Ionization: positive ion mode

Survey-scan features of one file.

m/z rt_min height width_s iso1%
143.962 0.08 2.0e1 7 -
149.945 0.10 5.1e0 5 -
142.966 0.12 1.1e1 7 -
115.969 0.12 8.1e0 3 -
102.091 0.12 8.1e0 3 -
139.023 0.12 5.9e0 4 -
263.873 0.13 4.1e0 5 -
117.938 0.14 2.0e1 7 -
241.894 0.14 7.1e0 2 -
145.935 0.18 2.1e1 9 -
184.956 0.19 3.0e0 3 -
157.029 0.19 2.0e0 4 -
118.945 0.21 1.0e1 6 -
142.962 0.22 1.0e1 6 -
186.962 0.23 2.3e1 6 -
130.969 0.24 3.3e1 5 -
191.935 0.24 2.0e0 5 -
153.954 0.25 4.3e0 5 -
130.012 0.25 4.1e0 5 -
155.003 0.28 5.1e0 4 -
114.978 0.29 1.0e1 5 -
158.005 0.29 1.0e1 5 -
115.967 0.29 6.1e0 4 -
102.092 0.31 5.1e0 5 -
118.946 0.32 7.1e0 4 -
408.796 0.32 4.1e0 5 -
143.959 0.34 2.0e1 3 -
107.954 0.35 7.1e0 5 -
175.048 0.35 4.1e0 3 -
142.961 0.36 1.2e1 8 -
259.890 0.36 3.2e0 3 -
139.969 0.37 9.2e0 4 -
117.936 0.38 1.4e1 10 -
158.016 0.38 9.1e0 4 -
111.975 0.38 5.1e0 5 -
143.965 0.41 1.7e1 4 -
140.996 0.41 4.8e0 3 -
156.964 0.43 5.1e0 5 -
142.996 0.43 3.0e0 4 -
142.967 0.44 9.1e0 6 -
